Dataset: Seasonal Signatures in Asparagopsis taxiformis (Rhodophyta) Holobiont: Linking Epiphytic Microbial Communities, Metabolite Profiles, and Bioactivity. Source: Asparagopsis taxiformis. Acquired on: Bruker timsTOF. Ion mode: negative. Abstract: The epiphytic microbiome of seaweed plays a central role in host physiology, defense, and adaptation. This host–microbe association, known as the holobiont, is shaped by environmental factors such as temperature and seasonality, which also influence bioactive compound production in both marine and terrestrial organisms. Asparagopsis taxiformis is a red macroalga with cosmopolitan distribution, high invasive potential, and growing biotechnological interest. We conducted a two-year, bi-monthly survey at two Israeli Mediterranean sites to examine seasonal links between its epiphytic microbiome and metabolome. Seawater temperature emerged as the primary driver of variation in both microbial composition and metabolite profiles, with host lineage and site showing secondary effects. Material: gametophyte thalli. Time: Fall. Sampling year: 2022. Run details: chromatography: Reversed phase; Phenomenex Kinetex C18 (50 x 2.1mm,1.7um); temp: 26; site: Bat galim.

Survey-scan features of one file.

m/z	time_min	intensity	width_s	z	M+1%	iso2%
507.3879	9.54	3.0e3	9	-	-	-
555.8508	9.54	2.6e3	19	-	-	-
282.2807	9.54	2.5e3	30	-	-	-
652.2879	9.60	2.8e3	7	-	-	-
1163.2452	9.60	2.8e3	7	-	-	-
638.2716	9.60	1.8e3	7	-	-	-
1165.2436	9.60	1.4e3	7	-	-	-
644.4569	9.63	3.5e3	15	-	-	-
717.4713	9.63	2.0e3	19	-	-	-
597.2571	9.66	2.4e3	17	-	-	-
721.5013	9.66	2.4e3	8	-	-	-
1000.4401	9.66	1.3e3	7	-	-	-
897.5380	9.66	1.3e3	19	-	-	-
614.4466	9.69	2.8e3	9	-	-	-
925.4086	9.69	2.7e3	11	-	-	-
1004.3889	9.76	3.0e3	9	1	86	-
705.4718	9.76	2.1e3	11	-	-	-
651.4478	9.76	1.7e3	9	-	-	-
221.0673	9.76	1.6e3	21	-	-	-
526.3138	9.76	1.4e3	13	-	-	-
839.5506	9.76	1.3e3	13	-	-	-
378.2985	9.76	9.8e2	11	-	-	-
293.2131	9.79	1.5e3	8	-	-	-
221.1550	9.82	2.8e3	9	-	-	-
510.2635	9.82	2.4e3	127	-	-	-
805.5144	9.85	2.5e3	8	-	-	-
569.8666	9.85	2.3e3	22	-	-	-
591.4622	9.85	1.8e3	15	-	-	-
456.4059	9.85	1.5e3	11	-	-	-
481.3030	9.88	2.1e3	118	-	-	-
445.2401	9.88	1.6e3	11	-	-	-
488.2576	9.91	3.4e3	9	-	-	-
405.0377	9.91	3.2e3	13	-	-	-
612.2731	9.91	2.9e3	9	-	-	-
136.8919	9.91	2.1e3	116	-	-	-
666.3031	9.94	4.0e3	15	1	34	-
332.2974	9.94	4.0e3	11	-	-	-
680.3186	9.94	3.5e3	17	-	-	-
537.3217	9.94	2.8e3	9	-	-	-
305.0036	9.94	1.9e3	9	-	-	-
345.0166	9.94	1.9e3	9	-	-	-
536.2955	9.94	1.8e3	11	-	-	-
381.3379	9.94	1.6e3	7	-	-	-
903.4258	9.94	1.2e3	7	-	-	-
365.3429	10.00	4.0e3	13	-	-	-
555.2674	10.00	3.1e3	121	1	48	-
845.5055	10.04	2.4e3	11	-	-	-
653.3764	10.04	2.0e3	7	-	-	-
481.4264	10.04	1.5e3	24	-	-	-
639.5753	10.07	3.8e3	7	-	-	-
642.4780	10.07	3.0e3	13	-	-	-
867.5470	10.07	2.4e3	60	-	-	-
353.2156	10.07	2.3e3	13	-	-	-
140.9379	10.07	1.5e3	34	-	-	-
971.4009	10.07	1.4e3	7	-	-	-
126.9222	10.10	3.5e3	75	-	-	-
138.9402	10.10	2.0e3	35	-	-	-
421.2814	10.10	1.2e3	17	-	-	-
381.3738	10.13	2.2e3	19	-	-	-
797.4436	10.13	1.3e3	30	-	-	-
511.2610	10.13	1.3e3	60	-	-	-
651.4473	10.16	2.2e3	11	-	-	-
807.5288	10.19	2.8e3	17	-	-	-
583.8821	10.19	2.6e3	17	-	-	-
774.4919	10.19	2.5e3	7	-	-	-
767.5317	10.19	2.3e3	9	-	-	-
701.5432	10.19	1.5e3	13	-	-	-
907.3737	10.19	1.3e3	11	-	-	-
626.2714	10.22	3.2e3	15	-	-	-
931.3735	10.22	1.8e3	11	-	-	-
328.2862	10.25	3.3e3	8	-	-	-
815.3989	10.25	3.3e3	8	-	-	-
965.4305	10.25	1.7e3	19	-	-	-
975.3528	10.28	2.8e3	11	-	-	-
262.8218	10.28	2.8e3	93	-	-	-
441.2629	10.28	2.6e3	45	-	-	-
989.3706	10.28	2.6e3	11	-	-	-
491.1824	10.28	2.5e3	15	-	-	-
696.5246	10.31	3.5e3	9	-	-	-
937.4189	10.31	3.2e3	8	1	57	-
923.4023	10.31	3.0e3	13	-	-	-
789.4795	10.31	2.5e3	8	-	-	-
889.4518	10.31	2.2e3	13	-	-	-
803.4943	10.31	2.0e3	9	-	-	-
599.3699	10.31	1.8e3	26	-	-	-
800.5103	10.31	1.2e3	9	-	-	-
365.2656	10.35	2.3e3	24	-	-	-
887.4506	10.35	2.3e3	15	-	-	-
987.4332	10.38	3.9e3	13	1	48	-
395.3533	10.38	3.3e3	11	-	-	-
697.6538	10.38	2.1e3	9	-	-	-
704.5732	10.38	2.1e3	22	-	-	-
733.5033	10.41	3.7e3	15	1	47	-
629.4826	10.41	1.2e3	11	-	-	-
893.4473	10.44	3.2e3	8	-	-	-
897.5370	10.44	2.8e3	11	1	60	-
835.5597	10.44	2.4e3	9	-	-	-
332.2964	10.44	2.3e3	19	-	-	-
911.5523	10.44	2.3e3	15	-	-	-
720.3203	10.44	2.0e3	13	-	-	-
807.5258	10.47	2.6e3	25	1	48	-
853.5343	10.47	2.5e3	34	-	-	-
678.2792	10.47	1.8e3	8	-	-	-
397.3330	10.47	1.8e3	17	-	-	-
405.0372	10.47	1.6e3	8	-	-	-
556.2692	10.47	1.5e3	34	-	-	-
677.2816	10.47	1.4e3	11	-	-	-
868.5509	10.47	1.2e3	9	-	-	-
699.4222	10.50	3.9e3	8	-	-	-
393.3739	10.50	2.9e3	15	-	-	-
550.3866	10.50	2.6e3	80	-	-	-
739.4664	10.50	2.4e3	9	-	-	-
496.2829	10.50	2.1e3	11	-	-	-
705.5083	10.50	2.0e3	8	-	-	-
476.2764	10.50	2.0e3	17	-	-	-
526.3133	10.50	1.9e3	79	-	-	-
597.8984	10.50	1.6e3	23	-	-	-
556.3057	10.50	1.5e3	11	-	-	-
297.2441	10.50	1.2e3	11	-	-	-
927.4696	10.53	4.0e3	11	1	48	-
582.3592	10.53	2.2e3	109	-	-	-
827.5074	10.60	3.5e3	23	-	-	-
941.3673	10.60	2.8e3	17	1	49	-
1081.4970	10.60	2.3e3	8	-	-	-
609.3947	10.60	1.9e3	8	-	-	-
489.2605	10.60	1.5e3	19	-	-	-
917.3242	10.60	1.4e3	11	-	-	-
174.0777	10.60	1.3e3	19	-	-	-
679.2761	10.63	3.4e3	66	-	-	-
523.3943	10.63	3.0e3	105	-	-	-
264.8194	10.63	2.6e3	77	-	-	-
465.1875	10.63	2.3e3	32	-	-	-
933.4629	10.63	1.6e3	11	-	-	-
343.2681	10.63	1.3e3	15	-	-	-
403.3252	10.66	3.6e3	104	-	-	-
734.3100	10.66	3.2e3	11	-	-	-
328.2861	10.66	3.1e3	11	-	-	-
444.2452	10.66	2.7e3	55	-	-	-
665.5367	10.66	1.8e3	58	-	-	-
479.4834	10.66	1.5e3	19	-	-	-
834.6786	10.66	1.5e3	42	-	-	-
196.9108	10.69	3.7e3	70	-	-	-
967.3402	10.69	3.4e3	11	1	60	69
536.3826	10.69	1.8e3	28	-	-	-
114.9346	10.69	1.6e3	38	-	-	-
141.0174	10.69	1.4e3	15	-	-	-
931.3643	10.72	3.5e3	13	1	51	42
791.4986	10.72	3.2e3	19	-	-	-
344.2808	10.72	2.9e3	13	-	-	-
282.2809	10.72	2.9e3	15	-	-	-
805.5125	10.72	2.8e3	19	1	60	-
743.5315	10.72	2.6e3	13	-	-	-
615.3632	10.72	1.4e3	66	-	-	-
423.4215	10.72	1.3e3	11	-	-	-
339.3273	10.72	1.3e3	9	-	-	-
477.3879	10.72	1.3e3	21	-	-	-
495.3042	10.76	3.8e3	13	-	-	-
732.2956	10.76	3.4e3	8	-	-	-
543.4466	10.76	3.0e3	8	-	-	-
611.3851	10.76	2.3e3	47	1	54	-
725.4546	10.76	2.0e3	94	-	-	-
363.1854	10.76	2.0e3	106	-	-	-
130.9444	10.76	1.6e3	38	-	-	-
773.4580	10.76	1.3e3	13	-	-	-
118.9184	10.79	4.1e3	119	-	-	-
395.3900	10.79	4.0e3	26	-	-	-
182.9890	10.79	3.9e3	115	-	-	-
645.5135	10.79	2.0e3	40	-	-	-
1027.6219	10.79	1.7e3	9	-	-	-
591.4642	10.79	1.4e3	19	-	-	-
625.3996	10.79	1.3e3	36	-	-	-
433.2639	10.79	1.3e3	26	-	-	-
1039.4661	10.82	3.9e3	15	1	48	-
853.5548	10.82	2.1e3	19	-	-	-
1013.6058	10.82	2.0e3	9	-	-	-
480.3086	10.82	1.4e3	26	-	-	-
554.3638	10.82	1.1e3	8	-	-	-
939.4329	10.85	3.5e3	9	-	-	-
759.6185	10.85	3.3e3	70	-	-	-
941.4397	10.85	2.0e3	8	-	-	-
675.4860	10.85	1.9e3	15	-	-	-
681.4124	10.85	1.8e3	8	-	-	-
517.2855	10.85	1.8e3	42	-	-	-
467.2329	10.85	1.7e3	61	-	-	-
237.0989	10.85	1.6e3	65	-	-	-
417.3409	10.88	3.9e3	77	1	39	-
1025.4503	10.88	3.5e3	19	1	68	-
598.3708	10.88	2.9e3	62	-	-	-
737.4703	10.88	2.8e3	53	-	-	-
702.5461	10.88	2.4e3	51	-	-	-
199.1706	10.88	1.6e3	61	-	-	-
531.3746	10.88	1.5e3	60	-	-	-
491.1827	10.88	1.5e3	9	-	-	-
691.2884	10.88	1.5e3	19	-	-	-
697.4090	10.88	1.4e3	19	-	-	-
681.5507	10.91	3.8e3	40	-	-	-
828.5404	10.91	3.2e3	13	-	-	-
669.4091	10.91	2.5e3	62	-	-	-
795.5609	10.91	2.2e3	22	-	-	-
129.0558	10.91	1.6e3	63	-	-	-
365.2191	10.91	1.6e3	50	-	-	-
975.4322	10.91	1.4e3	19	-	-	-
1015.4202	10.91	1.4e3	9	-	-	-
835.5209	10.94	4.0e3	9	1	54	-
103.0039	10.94	2.7e3	52	-	-	-
320.9987	10.94	2.3e3	8	-	-	-
933.4742	10.94	1.3e3	13	-	-	-
578.2696	10.98	3.8e3	16	1	33	-
638.2888	10.98	3.3e3	16	-	-	-
100.9338	10.98	3.1e3	123	-	-	-
501.4171	10.98	2.9e3	73	-	-	-
614.3591	10.98	2.8e3	29	-	-	-
357.3199	10.98	2.5e3	46	-	-	-
553.3122	10.98	2.4e3	39	-	-	-
515.2823	10.98	2.4e3	47	-	-	-
121.0296	10.98	2.0e3	38	-	-	-
765.5569	10.98	2.0e3	45	-	-	-
738.4720	10.98	1.6e3	46	-	-	-
511.2616	10.98	1.3e3	19	-	-	-
680.3196	10.98	1.2e3	15	-	-	-
569.3295	11.01	4.0e3	22	1	40	41
241.0750	11.01	3.8e3	68	-	-	-
170.8452	11.01	3.5e3	63	-	-	-
117.9288	11.01	3.4e3	51	-	-	-
717.5698	11.01	3.1e3	14	1	64	-
719.5507	11.01	2.7e3	22	1	52	-
561.4393	11.01	2.5e3	39	-	-	-
845.6377	11.01	2.4e3	51	1	70	-
732.3314	11.01	2.4e3	24	-	-	-
443.1417	11.01	2.4e3	77	-	-	-
657.3354	11.01	2.2e3	69	-	-	-
920.4656	11.01	1.9e3	11	-	-	-
585.3613	11.01	1.9e3	30	-	-	-
715.4207	11.01	1.8e3	11	-	-	-
633.2880	11.01	1.8e3	33	-	-	-
755.4269	11.01	1.7e3	33	-	-	-
913.5747	11.01	1.6e3	11	-	-	-
710.2651	11.01	1.6e3	15	-	-	-
174.0774	11.01	1.6e3	24	-	-	-
718.6123	11.01	1.6e3	16	-	-	-
899.5561	11.01	1.5e3	11	-	-	-
171.1030	11.01	1.5e3	54	-	-	-
756.5299	11.01	1.5e3	30	-	-	-
682.5499	11.01	1.5e3	18	-	-	-
441.2636	11.01	1.4e3	16	-	-	-
599.3684	11.01	1.3e3	27	-	-	-
425.1855	11.01	1.3e3	31	-	-	-
931.4744	11.01	1.3e3	11	-	-	-
757.5256	11.01	1.2e3	14	-	-	-
311.1699	11.01	1.1e3	16	-	-	-
701.5427	11.04	4.0e3	44	-	-	-
917.4622	11.04	3.2e3	20	1	63	-
479.3059	11.04	3.2e3	67	-	-	-
174.8411	11.04	3.2e3	63	-	-	-
537.3936	11.04	2.8e3	40	-	-	-
539.3267	11.04	2.6e3	80	-	-	-
411.3479	11.04	2.5e3	13	-	-	-
555.3103	11.04	2.4e3	47	-	-	-
127.0016	11.04	2.3e3	55	-	-	-
485.2720	11.04	2.3e3	55	-	-	-
760.6209	11.04	2.3e3	63	-	-	-
328.2860	11.04	2.2e3	11	-	-	-
839.5466	11.04	2.2e3	49	-	-	-
452.0180	11.04	2.1e3	7	-	-	-
787.5572	11.04	2.1e3	16	-	-	-
746.3467	11.04	2.0e3	22	-	-	-
334.7266	11.04	1.9e3	37	-	-	-
290.7761	11.04	1.7e3	36	-	-	-
631.2895	11.04	1.6e3	30	-	-	-
421.1493	11.04	1.4e3	29	-	-	-
221.0675	11.07	3.5e3	69	-	-	-
419.1516	11.07	3.0e3	53	-	-	-
711.1211	11.07	2.7e3	27	-	-	-
771.5045	11.07	2.6e3	13	-	-	-
383.1753	11.07	2.5e3	108	-	-	-
299.0453	11.07	2.5e3	106	-	-	-
383.3535	11.07	2.4e3	16	-	-	-
909.4322	11.07	2.2e3	20	-	-	-
797.4440	11.07	1.8e3	35	-	-	-
196.8430	11.07	1.7e3	30	-	-	-
977.4619	11.07	1.6e3	9	-	-	-
953.4159	11.07	1.5e3	9	-	-	-
343.2674	11.07	1.4e3	14	-	-	-
773.6344	11.07	1.4e3	21	-	-	-
596.3806	11.07	1.4e3	22	-	-	-
766.5602	11.07	1.3e3	10	-	-	-
236.1057	11.07	1.3e3	14	-	-	-
187.8772	11.10	2.8e3	44	-	-	-
279.8131	11.10	2.8e3	50	-	-	-
793.5429	11.10	2.8e3	22	-	-	-
963.4474	11.10	2.2e3	15	-	-	-
455.2710	11.10	1.8e3	63	-	-	-
993.3978	11.10	1.8e3	14	-	-	-
220.8296	11.10	1.7e3	72	-	-	-
850.5074	11.10	1.7e3	24	-	-	-
479.4835	11.10	1.3e3	15	-	-	-
699.5254	11.12	2.5e3	7	-	-	-
979.3838	11.12	2.2e3	17	-	-	-
368.3040	11.12	1.9e3	15	-	-	-
144.9649	11.12	1.8e3	104	-	-	-
332.7286	11.12	1.7e3	42	-	-	-
294.1799	11.12	1.2e3	17	-	-	-
948.4085	11.15	3.9e3	14	1	49	-
724.4574	11.15	3.4e3	87	-	-	-
929.3675	11.15	2.9e3	10	-	-	-
755.5670	11.15	2.3e3	20	-	-	-
943.3843	11.15	2.0e3	7	-	-	-
722.4231	11.15	1.9e3	9	-	-	-
141.0175	11.15	1.4e3	10	-	-	-
984.3871	11.18	3.9e3	19	1	70	43
343.0205	11.18	3.5e3	6	-	-	-
994.4120	11.18	3.0e3	15	1	54	-
955.4189	11.18	2.9e3	9	-	-	-
1019.3711	11.18	2.9e3	20	-	-	-
979.4614	11.18	2.0e3	7	-	-	-
644.5484	11.18	1.7e3	10	-	-	-
459.3474	11.18	1.7e3	27	-	-	-
853.5653	11.18	1.5e3	13	-	-	-
253.0935	11.18	1.3e3	37	-	-	-
420.8430	11.21	4.1e3	5	-	-	-
592.4349	11.21	3.6e3	13	-	-	-
556.4587	11.21	2.8e3	10	-	-	-
570.5101	11.21	1.6e3	8	-	-	-
794.5464	11.21	1.4e3	10	-	-	-
602.4642	11.23	2.7e3	12	-	-	-
598.5422	11.23	2.5e3	14	-	-	-
320.9984	11.23	2.1e3	10	-	-	-
616.4797	11.23	1.5e3	10	-	-	-
594.4322	11.23	1.5e3	7	-	-	-
302.9880	11.23	1.4e3	4	-	-	-
486.3103	11.25	2.1e3	12	-	-	-
907.5617	11.27	1.9e3	4	-	-	-
1141.5208	11.28	1.6e3	6	-	-	-
130.9445	11.28	1.3e3	20	-	-	-
843.5275	11.30	3.4e3	6	1	55	-
857.5433	11.30	2.5e3	6	-	-	-
825.4569	11.30	1.5e3	6	-	-	-
869.4625	11.30	1.2e3	5	-	-	-
449.8642	11.33	1.6e3	5	-	-	-
823.4574	11.33	1.6e3	10	-	-	-
807.5260	11.33	1.2e3	16	-	-	-
496.2828	11.37	2.7e3	10	-	-	-
391.0214	11.37	2.4e3	9	-	-	-
326.2705	11.37	2.2e3	11	-	-	-
298.2400	11.39	2.2e3	5	-	-	-
556.3037	11.39	1.4e3	6	-	-	-
236.1063	11.39	1.2e3	6	-	-	-
363.3274	11.41	2.3e3	6	-	-	-
787.5500	11.41	1.4e3	6	-	-	-
476.2765	11.43	2.8e3	12	-	-	-
695.4286	11.47	1.8e3	13	-	-	-
174.8412	11.49	1.3e3	19	-	-	-
720.2950	11.52	2.5e3	8	-	-	-
973.5677	11.58	3.4e3	12	-	-	-
975.5673	11.58	1.7e3	8	-	-	-
154.9478	11.62	3.5e3	25	-	-	-
176.9498	11.66	2.9e3	24	-	-	-
481.4270	11.66	2.1e3	9	-	-	-
378.8528	11.67	3.2e3	11	-	-	-
320.8820	11.67	1.9e3	7	-	-	-
318.8856	11.69	3.7e3	9	-	-	-
374.8611	11.69	2.9e3	11	-	-	-
100.9680	11.69	2.1e3	16	-	-	-
156.9435	11.69	2.0e3	11	-	-	-
300.8757	11.69	1.5e3	7	-	-	-
240.9084	11.71	3.3e3	14	-	-	-
316.8899	11.71	2.7e3	15	-	-	-
239.9123	11.71	2.5e3	12	-	-	-
180.9414	11.71	2.3e3	13	-	-	-
298.8793	11.71	1.9e3	8	-	-	-
174.9544	11.71	1.4e3	12	-	-	-
178.9457	11.73	3.7e3	13	-	-	-
172.9583	11.73	2.9e3	67	-	-	-
314.8943	11.73	2.2e3	13	-	-	-
234.9211	11.73	1.7e3	10	-	-	-
184.8642	11.73	1.5e3	6	-	-	-
382.8405	11.75	2.3e3	10	-	-	-
276.8755	11.76	2.5e3	15	-	-	-
158.9390	11.76	1.6e3	9	-	-	-
134.8949	11.78	3.3e3	24	-	-	-
933.4955	11.78	1.8e3	15	-	-	-
935.4949	11.80	1.8e3	19	-	-	-
180.9265	11.87	2.1e3	15	-	-	-
188.9057	11.88	2.2e3	46	-	-	-
136.8918	11.88	1.3e3	16	-	-	-
286.8916	11.90	3.5e3	22	-	-	-
246.8987	11.92	3.6e3	23	-	-	-
116.9726	11.92	1.9e3	12	-	-	-
248.8960	11.92	1.7e3	8	-	-	-
354.8595	11.94	1.9e3	17	-	-	-
118.9519	11.96	3.3e3	25	-	-	-
288.8886	11.96	1.4e3	14	-	-	-
392.8566	11.98	3.4e3	23	-	-	-
498.8202	11.98	1.3e3	8	-	-	-
458.8285	12.00	2.1e3	54	-	-	-
226.8308	12.05	1.8e3	26	-	-	-
240.8709	12.05	1.4e3	10	-	-	-
474.8486	12.07	1.7e3	32	-	-	-
401.8713	12.10	3.2e3	32	-	-	-
428.8570	12.10	2.0e3	32	-	-	-
